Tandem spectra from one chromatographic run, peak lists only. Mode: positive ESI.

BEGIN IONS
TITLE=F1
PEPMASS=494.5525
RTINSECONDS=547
98.9826 100
109.0984 10
187.0328 14
215.1452 7
229.0450 7
253.7173 7
267.1670 10
312.1366 7
319.8050 8
435.3621 13
436.3806 8
453.3343 12
457.2900 17
492.5403 9
END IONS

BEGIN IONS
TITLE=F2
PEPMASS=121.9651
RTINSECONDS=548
121.9647 100
122.0905 6
END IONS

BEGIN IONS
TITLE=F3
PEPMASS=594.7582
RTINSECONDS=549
81.0294 11
99.0807 14
117.0909 100
175.1319 17
186.1233 15
244.1449 11
244.1677 17
247.2483 10
291.2138 9
310.3070 32
311.3124 15
328.3425 11
352.2516 12
591.5497 10
END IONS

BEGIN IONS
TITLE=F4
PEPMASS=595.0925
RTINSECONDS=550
81.0291 41
99.0792 29
108.0844 14
117.0887 100
137.1068 16
175.1313 34
186.1225 25
204.1575 19
215.1462 33
233.1745 57
244.1644 19
291.2155 18
310.3080 48
593.5889 30
END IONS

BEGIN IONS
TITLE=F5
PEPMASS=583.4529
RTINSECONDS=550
117.0889 6
121.1017 5
138.1403 7
149.0964 7
166.1247 6
175.1302 17
247.8274 7
264.2703 6
360.2409 6
369.3558 5
559.7990 6
581.4177 11
581.9299 5
583.4501 100
END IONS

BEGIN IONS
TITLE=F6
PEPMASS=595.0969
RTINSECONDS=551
81.0304 17
87.0407 17
117.0898 100
137.1043 36
157.1050 21
175.1323 58
186.1281 20
215.1448 28
233.1688 20
244.1642 25
291.2200 18
310.3076 44
331.2068 16
593.5908 20
END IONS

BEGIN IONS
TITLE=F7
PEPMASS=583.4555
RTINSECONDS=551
97.0634 9
99.0773 6
117.0912 13
124.9399 6
149.1316 7
175.1316 6
186.1273 7
233.1714 12
249.1494 6
352.8027 6
548.4722 6
569.2089 6
581.9100 12
583.4556 100
END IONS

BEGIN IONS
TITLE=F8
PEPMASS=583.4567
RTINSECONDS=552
81.0277 52
97.1000 45
99.0804 100
117.0905 84
215.1463 71
319.1401 47
393.9803 47
416.9778 44
484.3575 62
537.5313 45
580.8971 45
581.2778 44
581.4678 64
581.5241 45
END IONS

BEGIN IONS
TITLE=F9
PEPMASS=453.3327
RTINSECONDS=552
84.0458 7
89.0582 6
98.9828 27
133.0821 7
187.0355 57
218.9206 7
267.1651 13
268.1811 6
271.2103 8
275.0842 6
363.1632 6
413.3320 6
451.2201 11
453.3341 100
END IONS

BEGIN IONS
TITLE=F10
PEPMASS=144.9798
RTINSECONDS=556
121.9647 100
131.9606 48
144.9808 46
END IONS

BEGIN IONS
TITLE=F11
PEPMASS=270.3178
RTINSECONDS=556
102.0883 71
157.0932 83
186.1298 100
253.2243 77
END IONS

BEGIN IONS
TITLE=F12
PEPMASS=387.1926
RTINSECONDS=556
80.9496 22
88.0515 19
109.1026 19
160.1218 14
185.0145 16
185.0607 19
187.0206 24
226.1548 19
246.1889 15
339.3467 14
341.1910 87
344.3301 16
385.1777 45
385.2500 100
END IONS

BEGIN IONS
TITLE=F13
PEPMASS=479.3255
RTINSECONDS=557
90.9662 7
98.9563 6
98.9836 100
176.9969 8
267.0667 6
267.1713 24
311.1395 9
431.3484 21
435.3617 28
436.3664 8
437.3664 8
477.3267 8
477.4360 8
479.3231 31
END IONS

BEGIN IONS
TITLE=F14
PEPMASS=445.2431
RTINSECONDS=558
85.1006 7
95.0867 6
107.9632 7
179.0734 6
204.1337 4
231.0590 4
371.2299 5
399.2250 6
420.9761 6
442.3141 4
443.0045 4
443.1176 4
443.3327 57
445.2381 100
END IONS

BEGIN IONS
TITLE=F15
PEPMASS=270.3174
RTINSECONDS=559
169.1968 5
172.1157 7
201.1071 4
253.1833 4
254.2499 7
270.3172 100
END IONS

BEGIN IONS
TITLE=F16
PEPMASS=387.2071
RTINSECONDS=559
87.0435 15
109.0944 9
117.0879 16
205.1571 11
214.1678 9
225.0419 12
283.1577 9
295.1858 13
313.1362 10
329.2262 13
341.1930 47
370.1257 10
372.3156 15
385.2639 100
END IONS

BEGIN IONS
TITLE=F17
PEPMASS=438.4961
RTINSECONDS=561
98.9826 100
100.9876 10
END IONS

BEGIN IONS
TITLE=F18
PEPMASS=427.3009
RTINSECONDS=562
82.0698 7
165.0893 7
179.1092 6
274.2542 5
300.9992 5
334.8263 5
339.0738 9
359.1012 6
380.3128 6
381.0962 7
383.2210 8
424.4872 8
424.8864 5
427.3033 100
END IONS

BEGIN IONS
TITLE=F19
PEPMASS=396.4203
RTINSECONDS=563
111.0734 3
157.1217 3
164.0795 4
189.1098 3
200.1990 6
208.1037 2
226.9512 3
228.2371 2
282.2345 3
347.1488 3
377.3210 3
377.9574 3
394.3085 3
396.4211 100
END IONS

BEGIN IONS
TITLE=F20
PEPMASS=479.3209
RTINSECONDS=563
98.9832 100
100.9830 7
133.0830 7
151.0716 7
264.2287 7
267.1795 11
268.1726 8
311.0060 8
311.1378 14
416.2885 7
435.3547 16
436.3645 9
477.2764 11
479.3244 98
END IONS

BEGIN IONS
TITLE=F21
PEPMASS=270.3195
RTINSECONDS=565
86.1031 58
99.1152 87
127.1505 100
172.0832 58
184.8838 61
227.2544 77
252.1438 77
END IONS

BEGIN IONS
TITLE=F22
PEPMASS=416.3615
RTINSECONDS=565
80.9458 9
119.0830 9
122.0758 5
123.0792 4
133.0529 4
150.0647 8
151.0745 75
152.0764 5
163.0743 5
191.1073 10
205.1203 13
353.2206 4
414.3274 5
416.3618 100
END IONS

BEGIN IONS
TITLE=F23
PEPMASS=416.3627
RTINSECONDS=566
85.0636 5
109.1003 5
119.0814 10
121.0986 4
135.0820 4
138.0679 5
149.0991 7
150.0637 4
151.0753 38
152.0848 7
155.0783 4
177.0938 10
191.1073 12
416.3618 100
END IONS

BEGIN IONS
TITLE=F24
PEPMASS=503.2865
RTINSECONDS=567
103.0368 46
142.0603 40
168.0385 40
223.9748 36
335.0486 46
337.2323 40
399.2366 45
429.2782 48
430.1861 52
455.3936 43
457.2827 100
464.9696 45
501.3438 58
501.3916 60
END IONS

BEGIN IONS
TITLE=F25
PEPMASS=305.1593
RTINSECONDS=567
80.9502 5
121.0273 4
205.1163 4
303.1481 5
305.1591 100
END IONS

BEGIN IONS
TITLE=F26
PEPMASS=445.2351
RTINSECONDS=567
107.9660 5
165.0908 4
183.0689 3
236.0841 4
349.7663 3
353.2274 5
361.1680 3
399.2252 7
401.2509 4
442.3759 3
443.2538 4
443.2994 16
443.3361 19
445.2392 100
END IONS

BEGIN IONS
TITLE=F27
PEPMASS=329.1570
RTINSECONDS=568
90.9756 7
134.9790 7
162.9060 18
207.1180 8
223.2390 9
247.0961 7
254.2388 6
263.8880 7
282.2921 10
283.1733 8
291.2079 9
310.3145 11
312.3240 8
329.1551 100
END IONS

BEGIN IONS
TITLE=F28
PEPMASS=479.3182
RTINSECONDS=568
82.9413 10
98.9832 100
124.9381 25
223.0594 10
240.2619 10
244.2028 12
256.2609 15
267.1702 21
311.1362 15
435.3705 9
455.8438 9
477.2065 12
477.2415 9
479.3245 89
END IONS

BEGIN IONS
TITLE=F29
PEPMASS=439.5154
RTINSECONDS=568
87.0432 36
98.9823 68
100.9843 50
123.1170 13
203.1310 12
242.2875 12
283.3055 14
377.2175 14
379.2077 16
396.4304 14
437.1987 53
437.2361 46
437.9792 13
439.5094 100
END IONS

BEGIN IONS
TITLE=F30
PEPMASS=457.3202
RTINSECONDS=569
119.0832 100
174.0041 56
179.1467 48
187.0426 70
188.0414 66
371.2666 68
373.1775 68
395.9941 70
398.7289 62
410.1576 70
412.2767 80
412.3333 66
413.2554 66
455.3221 76
END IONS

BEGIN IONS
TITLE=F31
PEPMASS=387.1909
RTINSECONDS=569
97.0662 18
192.1224 11
218.0701 12
225.1063 12
237.1889 16
299.1437 13
341.1967 28
344.1456 15
347.1589 16
348.9838 12
385.1934 13
385.2206 11
385.2592 100
385.2933 43
END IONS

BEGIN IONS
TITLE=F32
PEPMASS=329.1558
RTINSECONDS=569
77.0061 9
116.1016 5
141.0514 6
161.0168 8
209.1036 4
226.2184 8
241.1056 5
283.1549 12
285.1630 4
295.1495 5
310.7400 7
321.8415 3
327.2561 10
329.1540 100
END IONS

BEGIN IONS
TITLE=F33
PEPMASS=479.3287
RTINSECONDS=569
98.9832 55
100.9913 4
148.9356 4
163.0813 4
266.9395 5
267.1698 16
268.1748 6
281.1202 4
311.1154 8
431.3518 8
435.0201 4
435.3640 13
436.3666 16
479.3233 100
END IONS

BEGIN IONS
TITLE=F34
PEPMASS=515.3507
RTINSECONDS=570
81.0177 7
98.9817 8
136.9966 6
141.1614 6
188.9043 6
189.1073 7
261.0694 7
348.1125 8
448.0923 6
469.3156 8
512.4976 11
513.3344 7
513.5039 7
515.3534 100
END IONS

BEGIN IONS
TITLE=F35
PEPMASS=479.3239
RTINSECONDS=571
98.9824 58
107.0481 7
124.9325 7
161.1014 7
162.9044 9
226.2160 6
267.1714 13
311.1364 14
340.3507 8
341.2968 7
435.3563 16
436.3685 11
477.7882 8
479.3244 100
END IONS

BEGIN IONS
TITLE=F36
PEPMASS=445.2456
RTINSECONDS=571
123.1124 6
151.0958 5
164.1683 6
165.0567 6
274.2269 8
311.2312 6
355.1667 5
399.2358 23
400.2308 8
404.9778 6
424.1836 6
443.2989 11
443.3314 24
445.2433 100
END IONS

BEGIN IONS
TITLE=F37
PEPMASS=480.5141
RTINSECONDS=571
87.0439 6
98.9832 21
228.2295 5
256.2650 8
285.1783 4
311.1369 8
313.1147 4
361.1359 8
392.4262 6
419.2488 5
435.3548 5
437.3736 4
478.3603 5
480.5136 100
END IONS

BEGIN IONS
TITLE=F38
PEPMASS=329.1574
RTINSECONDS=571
90.9759 9
123.0797 6
124.0906 6
133.1001 8
165.1011 6
190.0848 6
206.0476 8
223.9231 7
263.8847 5
284.1781 8
312.1577 10
327.2457 11
327.3801 5
329.1579 100
END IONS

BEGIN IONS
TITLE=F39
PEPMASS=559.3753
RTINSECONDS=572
87.0410 100
156.1361 32
165.1656 26
172.0330 30
208.1165 47
221.1474 30
239.1478 35
261.1324 27
326.8708 25
469.3108 27
515.3115 48
538.5161 25
556.3954 36
557.5391 50
END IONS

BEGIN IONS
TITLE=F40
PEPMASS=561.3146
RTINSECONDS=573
189.1621 7
256.2584 6
282.2779 14
309.3287 6
310.3158 16
334.3447 6
480.3470 6
515.3151 18
518.3193 6
545.5186 6
559.2955 8
559.3204 8
559.3756 100
559.5194 34
END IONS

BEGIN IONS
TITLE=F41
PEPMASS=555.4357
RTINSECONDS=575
87.0403 22
95.0839 8
107.0888 11
133.0902 15
177.1010 9
235.1597 11
270.2779 10
271.1291 10
355.0715 9
493.2665 9
553.2940 12
553.3511 28
553.8503 33
555.4350 100
END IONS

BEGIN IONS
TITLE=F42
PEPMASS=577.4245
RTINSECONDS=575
159.1387 11
177.1218 14
203.1376 11
225.0632 11
251.2488 13
258.1640 11
282.2780 11
475.8837 9
557.3755 12
564.5758 11
574.3669 18
575.4110 71
575.4781 13
577.4238 100
END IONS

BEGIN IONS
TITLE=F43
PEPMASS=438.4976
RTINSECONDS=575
85.1005 8
87.0414 5
98.9824 100
100.9870 10
438.5015 43
END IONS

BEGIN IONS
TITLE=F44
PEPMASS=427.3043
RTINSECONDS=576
147.9083 5
163.1040 8
165.0839 5
204.1148 5
206.1237 5
260.8894 5
338.2746 6
383.2267 5
385.1991 4
425.1372 5
425.2084 9
425.2463 5
425.3069 5
427.3036 100
END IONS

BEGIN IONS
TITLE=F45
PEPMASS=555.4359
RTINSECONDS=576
87.0410 9
99.0768 10
111.1198 6
124.0864 9
166.1138 6
223.0527 7
237.2276 8
493.2773 7
552.3636 11
553.3445 24
553.4891 7
553.5615 13
553.8428 10
555.4379 100
END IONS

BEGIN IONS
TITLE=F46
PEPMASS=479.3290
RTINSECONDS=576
87.0356 11
98.9838 100
124.9335 23
133.0871 22
165.0495 16
249.7719 13
265.2557 10
267.1745 29
308.1951 10
311.1385 35
431.3178 12
435.3541 11
436.3635 22
464.8134 13
END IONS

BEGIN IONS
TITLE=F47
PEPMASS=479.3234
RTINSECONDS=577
98.9817 27
167.0703 3
174.0123 3
190.9015 3
226.9485 5
252.1448 4
267.1692 8
310.3210 5
311.1375 10
417.1445 4
420.2469 3
429.1428 3
435.3534 8
479.3222 100
END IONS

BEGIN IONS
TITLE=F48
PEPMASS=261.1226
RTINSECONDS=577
90.9779 98
161.0872 40
259.1180 100
END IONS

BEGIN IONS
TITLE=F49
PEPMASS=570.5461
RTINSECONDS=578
177.1183 5
254.2853 6
266.2813 13
268.2651 6
284.2921 19
298.3094 5
326.3000 7
511.4848 6
527.3486 5
534.5299 11
552.5381 41
553.5386 19
568.5607 12
570.5460 100
END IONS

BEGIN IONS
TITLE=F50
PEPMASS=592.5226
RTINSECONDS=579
101.0962 9
157.0723 7
312.3211 7
479.3209 7
508.9738 9
554.2770 7
588.8877 7
589.3011 9
589.3506 11
589.3926 16
589.7186 7
590.3489 14
590.4359 10
592.5283 100
END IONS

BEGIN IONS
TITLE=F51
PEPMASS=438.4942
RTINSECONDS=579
98.9827 100
END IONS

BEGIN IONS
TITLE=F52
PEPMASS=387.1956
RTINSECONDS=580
139.1102 6
158.9569 6
185.1357 9
216.9246 6
217.0708 5
283.1534 16
341.1963 34
344.3335 10
370.2353 9
384.7432 10
385.2546 49
385.2896 15
387.1988 100
END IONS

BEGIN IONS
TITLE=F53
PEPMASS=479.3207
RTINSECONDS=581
80.9718 3
98.9810 18
100.9900 3
101.0713 3
124.9367 11
191.1247 3
240.9691 3
267.1684 7
311.1374 12
410.7581 3
418.9627 5
435.3632 6
477.2055 3
479.3233 100
END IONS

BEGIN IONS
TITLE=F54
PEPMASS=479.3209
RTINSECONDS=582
98.9826 26
124.9389 5
144.9513 3
258.2141 2
267.1702 13
270.3223 3
311.1138 4
313.0470 3
338.4096 4
361.1535 2
385.8066 2
387.1900 2
437.0364 3
479.3231 100
END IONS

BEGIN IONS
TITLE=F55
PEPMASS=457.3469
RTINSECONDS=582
261.1093 5
289.1565 11
297.1235 5
311.1787 6
320.8709 5
321.0080 6
373.1914 6
399.1876 5
438.3116 5
439.3529 6
442.2842 8
455.3389 15
455.3782 10
457.3407 100
END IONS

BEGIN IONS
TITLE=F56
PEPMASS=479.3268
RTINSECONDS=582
98.9835 34
124.9370 9
149.0584 5
173.0214 5
197.2295 4
267.1680 8
311.1357 9
365.1718 4
431.3507 7
432.3690 5
435.3596 7
458.3611 4
477.2771 6
479.3236 100
END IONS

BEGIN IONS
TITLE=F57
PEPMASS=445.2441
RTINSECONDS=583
161.1292 5
173.1330 6
278.9733 5
283.1469 5
341.2006 4
354.2258 3
377.2211 4
388.9678 4
400.2421 4
440.5348 4
443.2700 13
443.3015 24
443.3328 59
445.2417 100
END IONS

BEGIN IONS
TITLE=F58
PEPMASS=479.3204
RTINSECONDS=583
83.0836 5
87.0449 4
89.0561 4
98.9825 30
100.9865 4
116.9910 5
155.1790 4
311.1296 5
311.1445 7
312.9270 5
353.1725 4
476.3950 5
477.2844 8
479.3204 100
END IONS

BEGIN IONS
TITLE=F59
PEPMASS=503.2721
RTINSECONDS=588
79.0514 48
98.9846 27
204.9886 43
271.1096 27
367.2372 47
397.2238 31
399.2452 29
437.1995 58
457.2746 88
483.3480 42
500.3264 39
501.2812 32
501.3389 61
501.3721 100
END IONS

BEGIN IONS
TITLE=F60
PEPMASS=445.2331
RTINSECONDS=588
85.0992 27
140.0488 34
140.0699 25
216.9183 17
248.1550 16
341.1706 18
341.2024 15
353.2313 16
399.2493 27
400.3144 15
401.2484 13
443.2343 20
443.3035 82
443.3275 100
END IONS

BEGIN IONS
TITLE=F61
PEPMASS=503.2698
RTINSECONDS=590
87.0421 69
114.0875 43
221.0966 44
233.0867 33
326.2300 45
406.2149 35
414.6664 45
433.1995 35
437.2071 64
457.2751 100
458.2783 41
499.4023 35
501.3338 92
501.3755 84
END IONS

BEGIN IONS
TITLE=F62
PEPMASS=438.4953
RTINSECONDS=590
88.0414 4
98.9827 100
100.9888 10
146.9986 5
213.1071 4
225.1352 5
268.1757 5
311.1624 5
361.3744 4
396.9763 5
398.9740 4
END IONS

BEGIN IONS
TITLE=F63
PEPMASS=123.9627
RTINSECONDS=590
122.9711 4
123.0904 6
123.9631 49
124.0394 4
124.0857 100
END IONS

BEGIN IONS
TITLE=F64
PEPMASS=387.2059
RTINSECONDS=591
82.9417 4
157.0226 5
188.0406 6
218.9185 4
218.9433 5
240.2642 5
283.1768 6
284.7787 6
325.3356 6
341.1328 5
341.1936 14
385.1666 5
385.2580 40
387.2014 100
END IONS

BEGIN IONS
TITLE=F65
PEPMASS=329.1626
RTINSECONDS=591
90.9761 8
101.0424 6
124.0894 6
126.1479 7
145.1022 7
158.9581 10
174.0520 6
207.1195 5
261.0753 8
263.8831 6
283.1799 9
283.2774 8
286.9810 7
329.1594 100
END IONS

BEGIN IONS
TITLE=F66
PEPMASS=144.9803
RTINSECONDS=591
121.9647 100
131.9601 51
144.9804 39
END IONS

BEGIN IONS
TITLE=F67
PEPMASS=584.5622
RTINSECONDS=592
81.0290 17
280.2987 21
298.3050 13
548.5424 20
559.3663 10
566.5529 62
567.5529 14
581.3103 14
582.2995 13
582.3644 37
582.4061 14
582.4697 15
582.8657 37
584.5649 100
END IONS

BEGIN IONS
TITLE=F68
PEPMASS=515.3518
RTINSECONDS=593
98.9825 7
140.0711 9
176.9572 6
181.9483 7
214.0549 6
235.1314 5
251.0248 5
266.3190 6
479.3239 5
512.5016 13
513.1666 6
513.4067 7
513.5280 7
515.3546 100
END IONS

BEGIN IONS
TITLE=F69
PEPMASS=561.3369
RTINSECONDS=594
85.0977 8
199.1014 7
204.1845 7
279.2608 7
282.2705 10
310.3023 13
344.3089 6
422.9951 6
515.3243 11
516.3217 11
519.2659 8
541.5624 8
559.3813 100
559.5170 33
END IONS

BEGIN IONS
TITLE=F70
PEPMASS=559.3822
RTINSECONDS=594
87.0385 6
191.1832 6
320.6880 7
455.1525 6
504.2998 5
515.3139 20
516.3169 8
519.2218 6
557.2856 6
557.3940 8
557.4765 5
557.5320 6
557.5953 7
559.3811 100
END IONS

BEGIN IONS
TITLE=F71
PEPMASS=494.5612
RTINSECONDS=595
98.9819 8
107.9583 6
201.8607 5
212.2343 6
293.2336 5
392.0530 7
423.3014 5
436.3546 6
436.3947 6
457.3431 15
460.8155 5
479.4910 6
491.3174 6
494.5660 100
END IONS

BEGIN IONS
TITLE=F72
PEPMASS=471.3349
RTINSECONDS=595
95.0844 3
172.1175 3
186.1434 4
458.0253 3
468.2238 3
468.3202 4
468.4102 3
468.5597 4
469.2053 4
469.2414 3
469.3167 4
469.3770 4
469.5498 4
471.3314 100
END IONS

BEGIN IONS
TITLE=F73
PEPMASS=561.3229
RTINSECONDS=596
147.1020 4
227.1082 4
228.1357 4
270.9573 4
282.2780 4
310.3128 5
411.2643 5
479.3223 11
507.2549 4
515.3097 7
519.2687 7
559.3851 54
559.5140 37
561.3223 100
END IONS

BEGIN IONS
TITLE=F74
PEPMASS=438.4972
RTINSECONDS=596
87.0416 9
98.9836 100
100.9839 9
135.1150 4
197.0100 4
323.1832 4
419.1998 5
438.5025 99
END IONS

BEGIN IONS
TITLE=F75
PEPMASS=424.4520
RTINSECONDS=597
80.9441 8
90.9758 9
173.0947 7
175.1452 8
223.1161 9
227.1615 8
254.9858 7
335.2754 7
354.9716 14
377.3202 8
379.2878 7
408.3070 7
422.2367 7
424.4521 100
END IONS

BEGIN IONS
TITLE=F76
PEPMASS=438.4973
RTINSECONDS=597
87.0448 12
98.9830 100
151.0146 5
161.9620 4
195.1211 9
204.0916 5
296.2942 5
379.2152 4
422.2061 5
438.5019 87
END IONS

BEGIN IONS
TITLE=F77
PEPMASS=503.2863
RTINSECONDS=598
90.9753 5
149.9553 4
168.0621 4
230.8576 5
301.9357 5
366.2833 4
399.2333 4
437.1852 6
443.2680 5
487.3384 4
500.3553 6
501.3322 8
501.3711 5
503.2826 100
END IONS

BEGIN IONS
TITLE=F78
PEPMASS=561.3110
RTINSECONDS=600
111.0837 7
223.0914 7
242.2852 6
310.3084 16
327.1401 7
411.2722 8
457.2741 10
457.3565 9
514.1901 6
515.3184 16
519.2661 12
521.2647 15
559.3802 100
559.5135 40
END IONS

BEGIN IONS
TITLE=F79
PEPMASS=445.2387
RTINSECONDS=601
152.0447 7
178.0036 5
211.1052 6
226.1159 5
279.1487 4
297.8289 5
333.1231 4
344.3208 5
399.2418 24
400.2400 10
442.3306 6
443.2084 8
443.3308 27
445.2419 100
END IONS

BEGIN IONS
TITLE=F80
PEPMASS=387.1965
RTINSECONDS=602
80.9454 6
159.0060 6
215.0679 3
218.9318 5
255.1820 4
283.1494 3
318.9918 3
339.2318 4
341.1163 4
341.1924 19
344.9669 3
385.2053 3
385.2544 28
387.1984 100
END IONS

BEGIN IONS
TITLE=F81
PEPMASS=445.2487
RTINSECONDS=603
205.0983 3
205.1308 3
245.9001 4
280.1767 3
298.9670 4
314.9983 4
341.2010 3
399.2321 12
400.2404 6
401.2590 5
442.3454 4
443.2907 14
443.3353 7
445.2422 100
END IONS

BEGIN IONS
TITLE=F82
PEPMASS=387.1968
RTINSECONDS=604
95.0876 6
133.0842 4
134.1038 3
191.1092 4
214.1364 5
214.1905 5
243.1311 4
270.9705 6
322.3194 3
341.1857 6
384.9604 3
385.2563 22
385.2877 14
387.1984 100
END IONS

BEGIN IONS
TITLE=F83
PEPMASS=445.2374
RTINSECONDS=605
106.9498 4
140.0679 5
195.9007 4
229.2206 5
249.1409 4
275.0520 5
383.3497 4
399.2197 4
401.0970 4
429.2278 5
442.3201 4
443.2894 16
443.3320 31
445.2421 100
END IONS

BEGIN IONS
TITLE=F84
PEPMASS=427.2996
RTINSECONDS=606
117.0915 7
172.0941 4
239.1553 3
280.0344 3
302.9788 5
312.2952 3
336.3301 3
364.9447 4
367.0059 6
382.9820 4
389.0536 7
417.2299 4
425.3198 4
427.3028 100
END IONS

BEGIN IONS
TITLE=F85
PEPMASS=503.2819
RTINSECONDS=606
102.9692 3
135.0079 5
226.9042 2
322.9560 3
399.2305 9
404.6853 4
415.2336 4
457.2789 8
458.2925 3
461.3722 2
462.9926 3
500.3605 6
501.3721 10
503.2843 100
END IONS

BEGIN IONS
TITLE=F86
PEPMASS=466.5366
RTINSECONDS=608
98.9829 5
109.1017 5
133.0888 8
193.1441 5
211.0994 6
254.2896 6
347.2176 13
399.1734 5
407.2516 5
422.3580 7
451.3587 8
464.2153 7
464.4399 6
466.5379 100
END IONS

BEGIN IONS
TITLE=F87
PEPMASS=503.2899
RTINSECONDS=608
123.0773 37
188.1057 39
204.8963 44
266.9999 35
335.0958 34
399.2054 34
399.2289 59
412.2796 39
457.2809 100
459.2890 32
483.3473 42
501.3188 46
501.3635 96
501.3845 87
END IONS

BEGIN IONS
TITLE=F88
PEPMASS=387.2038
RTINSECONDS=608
80.9473 4
147.1144 4
216.9213 3
283.1551 10
318.9932 4
321.1966 6
323.1437 5
339.2050 4
341.1914 17
385.1897 6
385.2540 16
385.2945 24
385.3700 4
387.1990 100
END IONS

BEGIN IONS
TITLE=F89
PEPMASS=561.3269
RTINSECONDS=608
90.0584 4
310.3056 7
391.9193 5
404.9750 5
482.7741 5
515.3138 16
516.3315 7
519.2672 6
558.4946 5
559.3810 100
559.4701 5
559.5168 49
561.3259 91
END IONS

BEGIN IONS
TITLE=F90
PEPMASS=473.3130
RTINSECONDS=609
81.0730 7
98.9830 15
151.1569 5
251.0094 4
340.9560 5
426.2854 7
470.3378 4
471.2470 4
471.3276 100
471.7911 6
END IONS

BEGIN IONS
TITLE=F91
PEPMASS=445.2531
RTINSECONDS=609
153.1595 14
178.0148 14
253.1331 16
271.1526 15
277.0620 13
279.0257 13
293.2163 14
294.8011 18
398.9190 15
399.2304 27
401.2386 14
429.1354 12
443.3010 92
443.3303 100
END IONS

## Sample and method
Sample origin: Homo sapiens
Mass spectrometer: maXis impact HD
Preparation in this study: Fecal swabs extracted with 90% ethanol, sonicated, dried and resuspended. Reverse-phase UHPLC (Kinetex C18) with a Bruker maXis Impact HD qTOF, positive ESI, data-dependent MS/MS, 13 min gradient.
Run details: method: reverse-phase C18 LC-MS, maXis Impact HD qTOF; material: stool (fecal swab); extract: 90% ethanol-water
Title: American Gut Phase 1 - Metabolomics
